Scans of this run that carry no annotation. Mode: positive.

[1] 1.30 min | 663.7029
334.0217 31
410.0127 12
438.8378 17
471.0885 13
496.0466 25
551.0923 47
551.3134 72
552.2345 79
563.9851 36
588.0219 13
601.4905 15
607.3021 100
607.4753 15
608.3605 52
608.5596 16
617.1802 12
644.2406 25
646.0515 18

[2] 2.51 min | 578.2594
266.8034 33
321.7490 96
406.8696 31
485.8871 35
510.0217 30
516.0517 40
518.8028 35
529.8966 32
531.1589 46
532.9277 36
539.9818 81
542.0291 79
546.9594 38
557.4595 29
559.9955 100
560.2386 44
561.0115 35
578.2574 95

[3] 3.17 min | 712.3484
244.0534 35
382.8839 27
384.8236 100
413.1873 42
453.8792 23
482.8358 34
485.1204 41
487.1351 44
543.2997 28
552.0845 24
559.9292 29
560.7698 29
561.0237 25
577.8594 26
583.4343 27
650.9059 39
692.8346 27
694.2289 26

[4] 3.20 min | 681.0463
270.9905 62
297.8046 100
336.9592 68
349.0216 53
376.8033 56
440.0855 55
459.9340 58
491.8646 89
536.9618 47
537.9045 52
567.6248 54
616.5526 47
619.0850 49
627.1469 83
642.1196 72
643.0470 87
661.0261 70
663.0649 55

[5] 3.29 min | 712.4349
300.8343 35
361.0922 34
409.7405 42
411.9577 100
429.8370 36
430.8346 33
468.0850 37
468.8735 74
477.2092 40
519.7411 44
523.1156 35
579.1154 44
648.0532 33
676.0329 61
688.4312 37
692.3499 45
693.3047 38
695.0939 46

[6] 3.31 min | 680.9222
349.9592 62
378.6884 58
395.1335 62
417.9913 61
462.3656 57
470.1377 78
552.9280 62
567.4904 60
586.0222 80
604.0844 100
605.1310 99
623.2828 55
635.2802 53
642.8585 58
646.3345 96
660.9705 88
661.1768 62
662.0765 62

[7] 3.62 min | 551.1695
184.8031 9
286.9903 100
289.9158 5
308.9289 9
310.7096 6
314.8345 7
323.0218 4
487.9250 7
488.9881 6
503.2404 6
504.1157 4
509.7719 4
515.0636 6
519.0846 6
531.1444 5
532.9673 11
533.1999 23
534.1309 11

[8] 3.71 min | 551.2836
244.9279 27
320.9634 29
344.9280 25
369.8973 35
414.8255 47
455.8970 51
456.8973 22
485.2122 41
495.0854 30
498.2099 25
500.9829 41
513.0341 100
519.0906 24
526.1487 22
528.0221 25
530.3254 23
531.9057 23
533.0328 74

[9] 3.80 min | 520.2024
159.8658 8
218.8653 5
221.9908 5
303.3045 5
308.8306 12
352.8423 7
397.0540 5
415.1160 15
454.8964 6
458.0848 5
463.8970 5
470.9919 8
472.9589 5
500.0504 24
501.0114 17
501.9617 21
503.1281 100
504.0598 11

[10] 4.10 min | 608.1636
297.8992 18
308.9659 32
352.8052 19
419.0107 20
445.1741 26
453.8979 26
478.9539 38
495.9330 26
526.1205 54
559.1366 22
570.1035 43
571.1044 29
572.1093 19
575.0209 26
588.0703 56
589.1656 29
591.2837 100
592.1469 23

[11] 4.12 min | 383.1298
174.9280 15
216.8657 17
219.0844 29
238.9593 58
245.1154 27
246.0855 30
261.0840 24
265.0213 19
293.0215 35
309.1469 19
320.8344 32
323.9664 20
327.0231 56
330.0526 27
345.9905 28
348.0851 22
353.8965 54
362.9407 100

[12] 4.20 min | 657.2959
344.7952 9
357.9757 7
358.9725 11
485.9602 12
486.9890 11
492.9576 7
602.0302 6
611.1392 10
618.9623 6
620.1461 7
621.1116 13
622.1710 14
637.1044 12
638.0949 12
638.2637 6
639.1511 100
640.1522 28
643.7405 6

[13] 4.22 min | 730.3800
335.1784 37
403.0150 56
430.9631 57
431.8816 62
432.9436 41
448.9441 32
498.0115 44
499.7389 47
581.2434 31
594.9249 30
620.6472 36
638.2407 39
648.1614 39
666.2385 30
668.0753 41
694.1271 92
711.1033 100
712.1431 45

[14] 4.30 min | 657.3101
259.1155 16
302.0967 23
385.9284 23
421.1780 17
449.9369 16
485.9811 39
487.9082 17
539.0267 31
542.5558 20
553.1166 27
583.3033 20
621.1805 90
622.0760 32
637.2545 41
638.2006 30
638.8880 28
639.1374 100
640.1737 45

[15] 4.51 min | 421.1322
208.8349 2
230.8664 4
247.0545 2
258.8505 2
301.9152 3
319.9871 4
320.9767 2
384.9913 34
386.0502 11
386.9871 5
401.0247 12
402.0030 5
403.0216 100
404.0512 21

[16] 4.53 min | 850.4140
436.9344 26
449.9690 43
450.9479 39
513.9945 27
547.9801 28
550.0012 30
758.2169 24
760.3073 44
796.3058 47
812.2700 59
813.1866 26
813.4039 35
814.2696 93
830.1033 44
830.3659 63
831.2485 57
832.2854 100
833.3127 39

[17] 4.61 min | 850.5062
274.8971 27
433.9105 24
451.9418 29
516.9689 24
541.8036 27
719.3969 27
742.1780 44
786.1947 29
801.0246 33
810.0226 31
812.8830 47
813.1847 24
814.1749 28
815.3011 40
830.2896 100
831.2092 35
831.4794 25
832.3779 38

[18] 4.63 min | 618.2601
297.9369 5
314.9874 5
320.9911 6
356.9401 29
357.9139 5
459.9193 6
460.3015 4
478.9970 7
481.0086 100
482.0344 24
485.9857 15
486.9825 5
488.0369 13
488.4566 5
488.9556 12
534.9908 4
598.1117 7
599.1471 8

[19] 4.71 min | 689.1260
351.8689 10
415.9339 15
416.9254 17
417.8970 12
418.8821 7
433.0034 10
433.9146 100
434.9308 48
451.8808 13
639.0529 9
640.2044 11
651.1782 8
652.1743 38
653.2361 27
669.1698 26
670.2009 97
670.9764 10
671.2829 19

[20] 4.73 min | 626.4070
353.9640 29
371.0314 21
373.0044 25
379.1779 21
489.0594 20
493.7135 19
493.9338 18
527.1469 23
528.2468 55
554.1461 20
577.5201 23
588.2103 28
590.1024 92
606.2388 40
607.0503 71
607.8037 26
608.2180 100
609.2169 34

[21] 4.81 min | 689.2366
405.0370 17
415.9479 14
416.9156 14
417.9006 76
418.9924 27
420.0032 22
433.9087 20
434.9440 44
435.9135 28
436.8745 13
650.9292 11
652.2405 27
653.1343 15
669.0527 22
669.2803 21
670.2397 100
671.1975 33
672.2505 23

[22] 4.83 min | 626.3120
259.9288 30
408.6787 34
415.7240 27
419.0085 27
421.9816 46
436.8882 33
437.9299 44
438.9769 100
464.0842 38
527.0168 36
563.0436 37
565.1001 24
590.0301 40
605.7349 31
606.0803 63
607.1691 77
608.2833 26
609.1282 50

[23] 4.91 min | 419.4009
257.9307 4
306.8306 2
323.9434 7
361.9615 22
362.9389 100
363.9122 16
401.0184 3
401.9604 3
402.9772 10

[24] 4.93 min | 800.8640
387.0645 3
403.0315 6
405.0775 9
418.9994 100
419.9244 9
420.1070 4
421.0314 5
568.1124 3
584.1619 11
585.1848 4
586.1492 3
601.1372 5
602.2127 31
603.2101 10
604.2179 15
722.1688 2
780.3300 4
782.2222 3

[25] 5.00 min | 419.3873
257.0086 4
302.8190 2
306.9440 5
323.8727 5
361.9376 22
362.9605 100
363.9553 13
370.9203 4
382.9399 3
385.0249 2
386.9073 2
389.0729 2
390.9854 2
399.0554 5
399.8891 5
401.0170 24
402.0805 8
402.9982 37

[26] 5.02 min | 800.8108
387.0132 7
401.0260 6
403.0471 15
405.0281 9
417.0268 8
418.9899 100
420.0827 11
421.0335 13
435.0840 8
447.9037 9
547.1166 6
601.0704 9
602.1788 11
603.0216 6
604.1665 9
780.2494 5
781.2871 11
782.3196 5

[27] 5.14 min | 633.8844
399.9905 17
417.9423 23
418.9730 34
419.9749 12
434.9639 22
435.9500 29
436.9615 20
447.9124 19
470.9958 17
571.1655 29
574.1296 13
579.0476 23
597.1219 55
598.1362 28
613.1586 12
614.2123 72
615.1335 100
616.2047 57

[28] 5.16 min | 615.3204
381.9123 17
399.8526 7
418.9758 10
455.0050 6
456.9243 10
511.0970 10
538.9244 6
554.0243 7
556.1062 22
557.1252 9
578.0737 11
579.1146 25
580.2087 19
595.1646 70
596.0496 24
596.2356 7
597.1841 100
598.1619 52

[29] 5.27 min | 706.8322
380.1640 5
398.2017 36
399.1584 6
560.3154 100
561.3010 41
562.2987 8

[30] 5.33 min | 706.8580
380.1794 6
398.1810 38
399.1493 8
420.9715 2
560.3000 100
561.3298 31
562.2811 6
688.1832 3
704.3871 4

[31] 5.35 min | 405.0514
202.2089 5
218.8656 8
249.0065 100
250.0435 18
262.9892 17
263.1121 6
312.8318 6
345.0240 5
357.0649 59
358.0508 11
359.0837 6
360.0532 5
367.0470 9
385.0477 38
386.0270 10
386.9340 30
387.0992 15
387.8872 7

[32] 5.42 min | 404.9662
172.9592 7
223.0464 10
241.0840 6
249.0131 19
250.9593 11
263.0042 11
263.9414 9
265.0026 12
314.0067 9
356.9478 18
358.0880 7
360.9930 6
366.9924 7
369.1158 8
385.0036 100
386.0255 11
387.1319 41
387.9282 13

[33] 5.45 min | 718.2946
402.9048 30
404.9620 44
417.9767 26
419.9753 52
422.0199 29
422.9821 35
433.9057 25
435.8866 28
515.9706 26
572.0936 25
574.0841 31
680.1483 35
681.0590 32
683.1887 28
698.1113 87
698.3690 44
699.2305 100
700.0663 46

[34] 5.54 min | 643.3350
290.0341 20
347.0455 19
360.8761 24
363.9949 36
455.9998 19
460.0475 18
461.8995 17
488.0103 100
489.0002 17
553.0912 19
557.0236 19
607.1414 18
613.0797 29
622.7927 27
623.1494 48
624.0434 43
625.0776 60
626.1967 23

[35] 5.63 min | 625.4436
176.8721 4
322.9415 8
338.9245 5
342.9922 4
363.9569 9
404.0406 4
459.9834 10
460.1500 4
462.0323 12
463.0122 4
487.9794 100
489.1116 18
565.0288 4
605.0995 7
605.2668 4
606.2156 7
607.1921 8
608.2350 6

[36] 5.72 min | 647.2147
281.0533 18
349.0421 20
364.0380 18
364.9770 29
371.2743 17
394.8276 18
420.0324 20
448.0122 23
448.8488 22
449.9623 31
464.9708 17
614.2031 20
616.2325 22
627.1841 58
627.3555 31
628.2168 100
629.1185 52
630.0735 58

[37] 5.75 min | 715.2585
319.0027 25
349.0735 12
398.9252 12
400.9939 14
416.9377 12
419.0155 29
432.9606 13
433.8443 11
471.9734 15
614.2208 14
678.2374 13
679.1390 19
680.2823 16
695.2430 42
696.2435 100
697.0646 27
697.2921 39
698.2997 25

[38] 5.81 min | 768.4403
379.9623 3
381.9546 9
385.0466 7
387.0195 5
403.0285 3
417.9210 3
543.9031 4
544.9518 3
610.1149 5
714.2192 4
730.1462 3
731.1434 3
732.2427 23
733.1703 15
748.1782 21
749.2611 12
750.1833 100
751.1610 54

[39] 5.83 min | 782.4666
385.0319 100
386.0125 21
387.0515 25
388.0538 11
415.0490 27
415.9931 28
417.0310 25
417.9785 10
419.0186 28
449.9544 9
569.9479 13
744.3428 7
746.2472 14
747.4177 7
762.2515 25
763.2440 23
764.2661 34
765.2789 11

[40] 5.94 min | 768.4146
382.9733 24
383.9850 23
384.9871 100
385.9854 25
387.0220 77
388.0204 20
401.0273 14
403.0083 64
404.0296 19
405.0747 23
650.2330 19
730.2227 13
731.3090 16
732.1538 24
748.2571 49
749.3453 30
750.2383 91
751.1873 14

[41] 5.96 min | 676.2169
381.9219 4
389.9827 3
399.9384 5
417.9498 6
418.9727 6
451.8510 6
518.0485 4
600.0833 6
601.1532 5
617.0677 33
618.0768 12
622.0541 4
640.1309 13
641.1364 5
656.1512 25
657.1688 11
658.0975 100
659.1234 33

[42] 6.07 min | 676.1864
381.9023 17
399.9186 26
400.9019 16
417.9490 15
418.9569 14
420.9974 12
530.0256 19
572.0469 23
598.0403 14
600.0092 13
617.0176 12
633.0324 15
640.0468 40
641.1740 17
656.1699 50
657.2055 39
658.1232 100
659.0673 29

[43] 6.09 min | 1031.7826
359.8931 4
419.9255 19
420.9162 3
459.9474 2
547.0216 100
547.9939 20

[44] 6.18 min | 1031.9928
359.8781 5
419.8862 22
420.8797 2
547.0151 100
547.9717 21
549.0547 5

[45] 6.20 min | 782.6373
385.0473 21
387.0782 33
401.0945 57
401.9772 19
403.0268 100
404.0369 17
414.9881 17
416.9874 18
450.9607 17
574.0416 20
605.1964 23
745.3727 18
746.3786 26
761.9442 19
762.3361 71
763.2471 79
764.3584 84
765.2635 63

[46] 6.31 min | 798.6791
401.0432 23
403.0346 14
416.9300 10
419.0589 35
420.0378 14
431.9264 20
432.9938 17
433.9961 25
434.9870 12
450.9951 20
681.2731 14
760.3025 19
762.3180 32
763.2589 10
778.3277 100
779.3329 64
780.2968 87
781.3033 45

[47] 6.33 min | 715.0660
294.9625 10
314.9983 11
344.9885 10
350.1500 10
369.0000 100
384.9720 11
386.9940 14
417.9158 24
419.0217 21
421.9177 11
505.9831 39
507.0165 19
677.2194 17
679.1388 13
695.1827 28
695.3530 16
696.3150 28
697.2783 19

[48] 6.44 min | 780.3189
371.9031 16
397.9048 22
413.9565 16
415.0077 36
415.9652 37
416.9895 27
417.9758 21
554.0771 18
556.0723 34
638.2452 27
639.2199 16
744.3377 19
759.4569 20
760.2251 62
760.4496 32
761.3135 39
762.3036 100
763.3308 27

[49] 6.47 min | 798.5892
400.9853 10
417.0661 12
419.0284 10
435.0228 11
599.2112 11
668.2876 13
681.2694 12
694.3187 11
696.2449 27
736.3144 12
760.2535 15
761.3700 12
762.3232 22
763.2975 11
778.3365 88
779.3300 70
780.2769 100
781.3086 32

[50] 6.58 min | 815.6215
415.8974 8
416.8991 13
418.0187 6
432.9616 9
433.9600 100
434.9214 69
435.9469 17
436.9365 8
760.2857 14
761.2930 11
777.3130 13
778.2961 27
779.2662 15
780.3674 11
795.3210 20
796.2636 55
797.3317 39
798.3243 17

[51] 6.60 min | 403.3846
229.0166 6
247.0811 11
273.0432 6
292.0530 6
301.0418 15
302.8239 5
312.9186 6
341.0243 6
342.9912 6
359.0389 5
361.0470 11
368.8943 8
371.0381 15
382.9578 81
383.9851 17
385.0356 100
386.0470 25
387.0413 49

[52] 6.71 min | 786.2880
383.9600 6
389.0734 12
401.9594 31
402.9894 11
405.0332 7
417.0709 7
417.9895 14
419.0180 22
419.9506 100
420.9938 30
732.3256 11
748.3480 10
750.3003 17
765.3082 14
766.3596 23
767.4003 18
768.3553 46
769.3507 9

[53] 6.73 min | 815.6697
401.9684 14
403.0022 23
417.0101 15
419.9977 54
420.9868 47
434.9720 18
448.9839 17
666.1916 18
667.3129 13
684.3174 50
685.3016 45
713.3250 21
778.2760 28
779.2695 22
795.3287 100
796.3524 99
797.3357 72
798.3600 39

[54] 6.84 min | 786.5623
401.0160 19
402.9917 10
404.0962 10
404.9543 19
406.1127 12
419.0449 21
420.0034 21
420.9559 25
702.3185 13
703.2299 18
704.2004 12
748.2554 23
749.2418 9
750.3035 15
766.2827 100
767.2778 75
768.3277 54
769.4356 16

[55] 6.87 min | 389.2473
157.0843 13
183.1161 18
222.9906 35
247.0513 79
286.9250 37
305.9966 12
320.9594 12
323.1151 11
327.0471 20
340.9598 19
350.9807 12
354.1004 12
369.0320 100
370.0818 49
370.9299 81
371.2134 40
371.9201 19
372.1609 11

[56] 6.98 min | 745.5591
363.9607 11
365.0160 41
365.9225 5
366.9820 5
397.9695 4
433.9699 4
434.8871 7
486.0090 5
615.2697 4
691.2098 3
708.3080 33
709.2842 23
710.3354 3
725.3028 22
725.8139 6
726.3113 100
727.2501 60
728.2787 12

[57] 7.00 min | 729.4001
364.0081 28
364.9469 43
416.9054 11
446.9830 43
448.9608 33
480.8608 12
530.9490 20
556.1977 25
560.0759 45
598.1707 22
599.2186 20
600.2086 17
666.2511 15
693.2845 21
709.3464 48
710.2558 100
711.3171 67
712.2855 29

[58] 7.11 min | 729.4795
363.9786 16
364.9695 50
380.9194 15
382.9961 29
384.0014 12
418.9583 19
419.9642 14
449.0413 19
603.1280 19
656.2280 28
694.3118 14
695.1701 13
708.8993 13
709.2748 100
710.2744 93
710.8560 13
711.3111 59
712.3959 37

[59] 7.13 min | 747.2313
333.0419 52
366.9848 14
368.9777 9
379.9583 24
380.9029 68
381.9596 14
382.9280 30
418.8711 10
435.9722 23
481.1760 9
685.1480 10
701.3453 8
709.2579 11
710.3018 22
711.2531 17
727.2828 54
728.3178 100
729.2853 50

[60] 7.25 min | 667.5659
321.0258 49
367.0558 20
369.0192 100
385.1295 35
387.0133 97
388.9243 27
400.9784 23
403.0168 27
427.0115 21
448.0049 36
630.2178 27
631.9013 21
632.3442 18
647.2130 57
647.4414 44
648.3281 94
649.2724 67
650.1455 23

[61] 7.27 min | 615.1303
276.9407 38
333.0674 22
335.0477 32
350.9877 28
393.8822 24
394.9702 20
419.0287 34
458.0703 20
470.1354 26
498.2317 25
578.1384 43
579.3475 24
580.2231 35
595.2048 44
596.2987 100
596.9966 26
597.2772 29
598.2000 45

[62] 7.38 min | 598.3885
344.8416 12
345.8339 4
367.8280 5
370.6713 4
376.1223 6
376.3750 11
376.7290 7
377.0476 7
377.3426 9
553.9437 6
554.9264 100
555.9242 76
556.9695 23
568.0042 10
568.9265 33
569.9602 25
583.9447 6
596.0474 42

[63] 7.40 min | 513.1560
384.9983 7
387.0597 11
399.0318 4
400.8979 4
403.1090 4
410.1152 4
437.0013 7
450.9709 3
453.0030 6
465.0651 5
467.0311 3
468.0200 3
475.0861 3
477.1254 4
493.1017 29
494.1021 8
495.0805 100
496.0950 39

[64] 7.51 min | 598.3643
344.7858 11
373.2406 10
385.0376 12
419.0287 10
538.7401 12
554.9536 100
555.9175 100
556.9419 17
567.9919 26
568.9503 50
569.9768 44
570.9954 10
578.1605 58
579.0917 16
579.3058 11
580.1463 29
581.2757 14
595.9623 52

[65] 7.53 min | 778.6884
397.9821 31
398.9439 18
413.9217 16
416.9756 61
504.8127 14
530.1044 19
554.0243 13
556.0434 43
557.0848 12
638.1887 24
639.1419 17
664.2942 13
718.3569 13
742.2427 29
758.2646 28
759.2693 34
760.3071 100
761.2964 77

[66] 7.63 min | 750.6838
365.9644 9
371.0585 8
381.9661 9
383.9897 85
385.0349 20
400.9810 8
401.9909 18
402.9696 26
524.0475 17
524.9761 6
540.0621 8
542.0685 100
543.0746 25
714.2937 9
730.3871 11
731.3554 7
732.3334 62
733.3272 25

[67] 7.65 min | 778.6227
371.0762 36
401.9753 28
428.9646 98
429.9833 48
430.9785 47
568.1157 35
570.0375 37
622.1648 49
624.1028 25
632.1479 28
650.2706 27
665.2023 36
742.2579 30
758.2988 89
758.4745 28
759.4211 85
760.3285 100
761.3262 37

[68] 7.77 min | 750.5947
367.0292 59
368.0930 22
369.0057 24
371.0074 23
383.9539 63
399.9727 25
401.0787 32
401.9472 54
402.9536 100
404.9957 36
540.0328 30
542.0493 59
543.0762 24
713.2350 24
730.2946 73
731.2628 71
732.2872 74
733.3173 19

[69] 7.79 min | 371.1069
162.9877 26
229.1182 25
230.9968 100
241.2096 11
247.0848 16
258.9308 31
281.0218 12
323.0232 12
326.0401 11
327.9904 8
333.0250 10
335.0538 8
350.9764 16
351.2244 11
351.9843 14
353.0114 33
353.2466 18
354.0538 12

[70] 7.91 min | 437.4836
243.0280 15
281.0159 12
282.9840 12
294.9440 10
302.9354 42
304.0743 12
308.9982 14
313.0753 13
381.0235 14
382.9933 10
391.0886 42
392.1255 13
401.0376 29
409.1080 71
410.0667 13
417.0969 15
419.0481 100
420.1058 21

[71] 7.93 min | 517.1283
303.0683 21
373.0867 27
374.9538 16
390.9909 32
392.9849 52
401.0126 16
403.0432 20
405.0186 52
411.0187 18
419.0667 21
433.0316 18
446.0471 29
446.9954 72
448.0268 19
497.0952 16
498.1486 32
499.1081 100
500.1345 18

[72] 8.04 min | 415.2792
119.0432 100
120.0107 10
120.9850 4
126.9751 13
133.0265 21
134.0292 5
186.8659 6
197.1745 3
246.9396 7
252.1022 3
258.9730 11
262.9905 3
276.9661 9
278.9673 14
294.9075 36
295.9111 4
397.1198 22
398.1335 4

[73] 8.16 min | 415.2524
119.0409 100
120.0835 5
133.0161 17
151.0294 5
217.0950 4
219.0681 4
246.9897 9
276.9796 7
279.0188 5
289.0173 5
294.9245 20
309.0732 4
327.1438 6
377.0937 5
395.1374 23
396.0970 12
396.7249 4
397.1491 19

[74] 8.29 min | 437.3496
283.0425 11
285.0217 7
293.1075 7
302.9397 100
303.9625 7
323.0925 8
337.0775 11
345.0352 9
354.8032 7
376.8030 7
394.0277 8
399.0789 13
401.0851 14
415.3371 9
417.1194 18
417.7353 10
419.0965 35
420.0542 18

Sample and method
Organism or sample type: Fungi
MS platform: amaZon X
Preparation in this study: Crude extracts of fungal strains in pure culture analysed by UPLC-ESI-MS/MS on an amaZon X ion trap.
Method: UPLC-ESI-MS/MS, amaZon X
Setting: root endosphere isolate
Material: crude extract of pure fungal culture
Data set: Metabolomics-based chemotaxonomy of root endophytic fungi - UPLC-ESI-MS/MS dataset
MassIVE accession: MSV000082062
